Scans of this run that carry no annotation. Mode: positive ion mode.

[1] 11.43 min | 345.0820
269.045=10 284.067=15 287.055=30 288.058=4 295.060=19 296.063=3 300.062=3 311.054=24
312.062=100 313.066=17 315.049=17 329.064=54 330.071=64 331.076=10

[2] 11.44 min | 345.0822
269.044=10 284.067=16 287.054=28 288.056=4 295.059=18 296.061=3 300.061=3 311.054=24
312.062=100 313.065=17 315.049=16 329.064=56 330.072=60 331.075=10

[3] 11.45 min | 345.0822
269.044=10 284.067=16 287.054=29 288.058=3 295.059=19 300.060=4 311.054=24 312.062=100
313.067=17 315.050=15 329.065=57 330.072=62 331.076=10

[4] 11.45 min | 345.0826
269.045=9 284.068=16 287.054=28 288.059=4 295.060=18 296.062=3 300.060=3 311.054=24
312.062=100 313.065=17 315.050=16 316.051=3 329.065=57 330.072=62 331.075=10

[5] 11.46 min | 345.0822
269.043=10 284.068=14 287.054=27 288.057=4 295.059=18 311.055=23 312.062=100 313.066=18
315.049=15 329.065=55 330.072=62 331.077=10

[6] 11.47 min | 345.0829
269.043=10 284.067=15 287.054=26 288.057=4 295.059=18 311.054=24 312.062=100 313.066=17
315.049=16 316.051=4 329.064=55 330.071=64 331.076=10

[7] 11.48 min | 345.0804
269.043=9 284.067=15 287.054=27 288.058=4 295.059=17 301.069=3 311.053=25 312.061=100
313.065=17 315.049=15 329.065=53 330.071=61 331.074=9

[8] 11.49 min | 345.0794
269.044=9 284.068=17 285.071=3 287.055=29 288.058=4 295.059=19 296.063=3 300.061=3
311.053=24 312.062=100 313.065=17 315.049=16 329.065=56 330.072=64 331.074=10

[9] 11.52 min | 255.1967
103.056=42 105.072=83 143.081=100 153.015=65 157.097=96 159.114=36 185.131=68 199.148=45
213.051=63

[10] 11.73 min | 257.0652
91.054=8 103.054=24 104.059=4 107.047=5 109.099=4 113.959=4 116.972=4 131.048=55
132.052=5 151.039=4 153.018=100 154.024=6 171.116=4 173.051=5 187.989=4 201.991=5
210.057=4 232.943=4 255.063=13

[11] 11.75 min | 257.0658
91.056=3 103.053=22 107.050=6 131.047=50 132.051=5 153.019=100 154.022=10 255.068=5

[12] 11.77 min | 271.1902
81.068=9 85.065=8 93.070=8 95.086=13 105.075=18 107.086=9 119.085=15 131.084=12
133.099=16 143.089=19 145.101=29 155.085=19 156.084=8 157.101=38 158.100=14 159.117=31
160.123=9 169.096=8 171.117=35 173.156=7 183.116=13 185.131=13 197.134=38 211.148=16
212.161=11 213.163=100 214.165=14 253.205=15

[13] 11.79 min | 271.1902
81.069=11 85.063=13 91.054=9 93.070=7 105.069=19 107.085=9 119.083=16 131.086=13
133.100=11 143.082=16 145.102=29 155.084=15 157.101=38 159.117=26 169.098=9 171.115=20
172.117=10 173.133=7 182.108=6 183.117=14 184.118=6 185.130=8 197.132=50 198.138=9
211.146=19 213.162=100 214.164=22 253.195=17

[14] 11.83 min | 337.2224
81.069=60 85.064=100 93.068=26 95.085=41 105.071=53 107.088=24 109.102=26 119.085=77
131.085=25 133.099=29 143.086=22 145.100=44 157.100=27 159.117=100 160.122=22 161.132=32
171.115=21 185.135=42 187.146=25 199.148=47 201.161=27 213.154=21 231.136=37 255.211=64
256.217=21 273.215=50 283.208=27 301.215=56

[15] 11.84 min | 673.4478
191.142=3 273.220=10 301.215=100 302.218=20 319.227=11 337.239=11 338.239=3

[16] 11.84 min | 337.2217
69.070=26 81.069=58 85.064=100 93.070=41 95.085=57 105.070=50 107.085=35 109.100=29
119.085=92 121.101=25 131.086=28 133.103=24 143.084=25 145.101=51 147.118=30 157.099=38
159.118=96 161.130=48 173.132=55 185.135=50 187.149=32 199.146=81 231.138=26 245.153=25
255.211=79 273.221=58 283.204=37 301.217=58

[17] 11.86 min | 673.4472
191.142=4 273.222=8 301.216=100 302.219=24 319.225=12 337.236=13

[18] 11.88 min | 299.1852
81.069=35 91.053=17 93.069=28 95.084=31 105.069=52 107.086=23 119.085=34 131.084=44
133.100=18 143.085=33 145.100=68 157.101=34 159.116=81 169.101=17 171.115=28 173.131=18
185.133=41 187.146=21 197.134=28 199.147=34 200.155=25 211.150=20 213.163=17 225.163=19
253.194=100 254.198=28 255.210=19 281.188=16

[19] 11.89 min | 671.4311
253.194=12 254.197=3 255.207=3 271.207=7 273.221=7 281.193=3 283.205=4 299.199=33
300.202=11 301.215=100 302.219=17 317.212=5 319.226=11 335.218=6 337.235=12

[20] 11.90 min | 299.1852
81.069=27 91.054=19 93.070=24 95.085=29 105.069=43 107.084=24 109.100=16 117.069=16
119.086=27 131.085=39 133.102=19 143.085=28 145.100=71 147.113=26 157.101=33 159.116=68
171.116=30 183.117=17 185.129=37 197.130=29 199.146=40 200.156=24 211.148=17 213.165=18
225.162=23 253.194=100 254.195=20 255.205=18

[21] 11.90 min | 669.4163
159.115=3 225.164=3 253.194=35 254.200=6 271.205=20 272.209=5 273.217=5 281.188=9
283.207=4 287.202=3 299.200=100 300.201=20 301.215=73 302.221=8 317.210=18 318.214=4
319.227=6 333.205=5 335.220=15 336.221=4 337.234=12

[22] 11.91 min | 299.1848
81.071=20 91.053=17 93.070=18 95.086=21 105.069=44 107.085=29 109.100=17 117.070=19
119.085=25 131.085=32 133.101=20 143.085=33 145.100=75 147.120=19 157.099=36 159.116=80
171.116=27 173.134=15 183.117=16 185.132=33 187.146=28 197.133=22 199.148=35 200.154=20
211.148=19 213.164=19 227.178=16 253.193=100

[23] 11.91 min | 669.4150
159.116=6 253.194=33 254.197=9 271.206=23 272.207=5 273.219=4 281.188=10 283.205=7
287.200=3 299.199=100 300.201=21 301.215=85 302.216=6 317.208=19 318.212=5 319.222=9
333.203=6 335.221=15 336.220=4 337.235=12

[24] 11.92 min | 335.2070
81.069=48 93.070=27 95.084=49 105.069=50 107.084=40 119.085=44 129.069=25 131.086=58
133.100=29 143.085=43 145.100=97 147.117=32 157.101=45 159.115=100 161.132=36 171.115=55
173.130=39 183.115=24 185.131=50 187.149=37 197.132=40 199.146=48 200.156=25 211.144=33
225.163=29 227.179=28 253.193=86 301.214=61

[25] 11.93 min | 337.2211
81.070=44 93.071=25 95.086=43 105.069=45 109.101=21 119.085=41 121.101=28 131.084=43
133.102=25 143.085=23 145.101=70 147.116=26 157.099=27 159.116=100 161.131=39 173.132=23
185.132=38 187.146=42 199.146=48 200.155=21 209.132=21 213.162=28 227.180=23 253.197=34
255.213=20 273.219=26 283.202=22 301.217=90

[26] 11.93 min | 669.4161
145.100=3 159.118=6 225.165=3 253.194=38 254.195=8 255.208=4 271.205=22 272.206=5
273.215=6 281.193=9 283.203=10 287.198=3 299.200=93 300.204=19 301.215=100 302.214=12
317.209=19 319.224=8 333.209=6 335.220=15 336.223=5 337.233=16

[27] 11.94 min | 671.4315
145.101=4 159.118=7 253.194=7 265.193=4 271.206=4 273.218=4 283.205=11 299.200=19
300.203=8 301.214=100 302.221=16 317.212=4 319.224=9 335.221=4 337.237=15

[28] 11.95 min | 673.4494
159.115=6 265.193=4 283.207=10 284.205=3 301.214=100 302.218=26 319.226=7 337.237=15
338.237=4

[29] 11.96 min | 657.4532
145.102=4 159.114=9 173.126=4 187.146=4 197.134=3 199.150=7 200.147=4 201.166=10
211.150=4 213.158=5 255.211=3 257.232=4 263.151=4 267.209=35 268.210=11 273.217=7
283.210=11 284.199=3 285.220=33 286.228=8 299.196=5 300.195=4 301.214=100 302.220=17
303.232=13 304.225=8 319.223=12 337.237=10

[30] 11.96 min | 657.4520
95.085=5 109.098=6 145.103=8 159.114=9 161.130=5 173.129=5 187.146=5 199.152=7
201.161=13 211.146=6 257.216=3 265.198=5 267.211=30 268.217=10 269.207=4 273.221=5
283.200=11 285.219=33 286.221=12 301.214=100 302.219=19 303.227=21 304.227=5 319.225=15
320.234=3 337.237=18 337.301=4 338.234=4

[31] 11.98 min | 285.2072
67.053=9 81.067=31 95.082=11 105.067=14 107.085=11 119.085=12 129.069=12 131.047=18
131.083=10 143.082=13 145.101=22 157.104=13 168.005=45 171.116=10 183.028=100 183.117=13
185.134=13 187.145=10 197.133=11 199.147=40 200.149=9 201.162=56 202.170=13 211.150=16
213.166=11 267.214=20 270.051=90 271.053=15

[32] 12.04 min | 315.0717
81.067=12 93.068=22 95.087=16 105.067=10 107.086=11 119.085=18 121.101=11 131.087=18
133.104=13 143.084=37 145.098=21 157.099=12 159.115=24 169.100=16 171.113=13 183.113=13
185.130=21 197.128=12 199.109=12 199.141=16 201.115=13 213.165=14 231.136=14 253.192=18
297.185=12 299.196=22 300.060=100 301.063=15

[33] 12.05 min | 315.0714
81.068=12 93.071=11 95.087=13 105.069=11 107.085=14 119.085=8 131.085=14 143.086=10
145.099=26 157.104=12 159.114=17 173.131=9 183.129=7 185.132=21 187.148=16 195.116=10
197.136=9 199.152=9 217.124=8 231.136=12 253.199=10 269.191=9 271.202=7 282.057=8
297.189=7 299.202=20 300.061=100 301.064=23

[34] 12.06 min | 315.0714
81.066=7 93.065=7 95.083=9 105.069=10 119.083=7 133.107=11 135.109=9 143.084=7
144.083=6 145.101=9 147.114=7 157.097=13 159.115=9 167.998=8 173.098=6 173.131=7
185.131=6 187.149=8 197.131=7 199.118=9 217.122=8 223.151=7 253.193=10 271.201=10
299.201=13 300.061=100 301.063=24 302.068=7

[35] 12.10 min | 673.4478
119.084=3 145.101=6 159.118=11 265.195=5 273.218=4 283.204=16 284.207=5 301.216=100
302.219=21 319.223=7 337.235=10

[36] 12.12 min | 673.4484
119.084=4 145.100=6 159.116=14 265.195=5 283.204=15 284.210=4 301.216=100 302.219=21
319.226=6 337.235=8

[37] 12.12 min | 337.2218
81.070=33 93.069=24 95.085=33 105.070=36 107.085=20 109.101=17 119.086=32 131.083=42
133.102=17 143.085=22 145.101=80 147.116=15 157.102=29 159.116=100 160.124=14 161.132=26
171.115=18 173.131=27 185.134=30 187.147=27 199.147=56 213.166=15 227.177=24 245.154=15
263.166=14 273.218=17 301.216=81 302.218=16

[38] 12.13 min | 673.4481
119.085=3 145.100=5 159.116=12 265.194=5 273.221=3 283.204=16 284.208=4 301.215=100
302.219=21 319.226=6 337.236=8

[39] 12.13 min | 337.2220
81.068=21 93.070=13 95.085=28 105.069=39 107.086=20 119.085=45 131.085=34 133.100=16
143.087=15 145.101=65 147.114=20 157.101=22 159.116=100 160.119=15 161.133=22 171.116=22
173.131=24 185.133=30 187.147=33 199.150=42 213.163=18 227.176=19 255.210=19 263.164=13
273.219=19 283.205=14 301.216=70 302.217=15

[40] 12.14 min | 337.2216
81.068=32 93.070=18 95.085=25 105.069=32 107.085=23 119.086=30 121.101=15 131.085=41
133.100=14 143.084=18 145.102=65 157.100=26 159.117=100 160.118=14 161.130=23 171.117=21
173.133=21 185.132=28 187.148=29 199.148=45 213.164=32 227.177=23 255.210=23 265.189=13
273.219=16 283.204=18 301.217=76 302.216=20

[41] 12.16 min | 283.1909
81.069=33 105.071=15 119.085=13 129.069=21 131.083=15 143.083=55 155.082=34 157.101=70
159.118=16 168.090=21 169.099=27 171.118=46 181.102=30 183.117=80 184.122=13 185.131=100
186.135=13 195.118=27 197.131=41 199.147=54 200.155=13 209.132=87 210.135=26 213.161=25
223.145=64 225.170=14 255.209=17 265.192=38

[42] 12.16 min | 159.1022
67.052=7 77.037=7 79.055=9 81.068=4 91.053=48 93.067=5 103.056=6 105.070=100
106.072=7 115.054=32 116.062=13 117.071=21 119.084=31 128.061=21 129.069=100 130.075=48
131.084=56 132.089=6 141.073=7 142.076=16 143.084=12 144.094=42 145.092=5 155.058=4
157.097=5

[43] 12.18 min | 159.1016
77.037=5 79.054=9 91.053=39 93.069=5 103.057=6 105.070=100 106.071=6 115.056=21
116.059=15 117.069=25 118.079=5 119.084=36 120.100=4 128.062=14 129.070=96 130.076=43
131.084=40 132.086=6 133.100=4 141.069=9 142.076=17 143.084=13 144.093=53 145.097=3
155.059=6 157.102=9

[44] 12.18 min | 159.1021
65.039=3 67.054=6 77.038=5 79.056=9 81.068=7 91.055=45 103.054=9 105.069=82
106.073=11 115.055=25 116.061=18 117.069=24 118.071=4 119.085=24 128.063=13 129.069=100
130.075=35 131.084=37 141.068=6 142.078=15 143.085=13 144.092=36 145.094=5 157.104=4

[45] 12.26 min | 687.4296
119.084=10 145.108=9 159.116=18 160.117=10 185.144=5 245.158=7 252.177=5 255.204=5
255.244=5 265.195=7 265.240=5 269.195=6 283.204=18 284.205=7 287.196=6 297.185=45
298.190=12 301.214=100 302.219=20 315.193=52 316.198=7 317.197=5 319.223=7 333.204=13
334.194=7 337.239=17 351.210=48 352.212=12

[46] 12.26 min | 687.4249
119.093=4 145.093=4 159.114=14 185.129=4 191.139=3 241.114=4 265.189=9 269.182=4
283.214=10 297.184=53 298.182=19 301.215=100 302.216=16 303.213=4 315.195=48 316.201=7
317.193=4 319.222=5 333.206=4 337.230=11 337.300=3 338.239=6 351.220=34 352.213=9
353.231=4

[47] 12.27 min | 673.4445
119.085=3 145.100=6 159.116=13 265.194=5 273.220=3 283.205=16 284.207=3 301.215=100
302.219=21 319.226=6 337.236=9

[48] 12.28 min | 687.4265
119.086=4 145.105=5 159.116=10 255.206=3 263.169=3 265.193=5 283.211=10 284.210=5
297.185=53 298.185=10 299.189=4 301.216=100 302.218=17 315.192=61 316.198=11 319.228=7
333.197=5 337.238=14 351.216=32 352.220=6

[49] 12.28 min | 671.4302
119.085=3 145.101=6 159.116=12 265.194=5 283.205=15 301.215=100 302.217=11 319.225=6
337.236=9

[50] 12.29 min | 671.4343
145.100=6 159.116=12 265.194=5 283.204=16 301.215=100 302.218=11 319.225=7 337.236=9

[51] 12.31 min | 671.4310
119.086=3 145.101=5 159.117=11 265.194=6 283.205=16 301.215=100 302.218=11 319.224=6
337.236=9

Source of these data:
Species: Eremophila flabellata
Acquired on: micrOTOF-Q II
Study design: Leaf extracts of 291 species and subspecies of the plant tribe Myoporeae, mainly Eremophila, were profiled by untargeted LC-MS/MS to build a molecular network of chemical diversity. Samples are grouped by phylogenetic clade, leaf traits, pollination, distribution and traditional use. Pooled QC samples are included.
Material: leaf extract
Phylogenetic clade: h12
Setting: eremean
Data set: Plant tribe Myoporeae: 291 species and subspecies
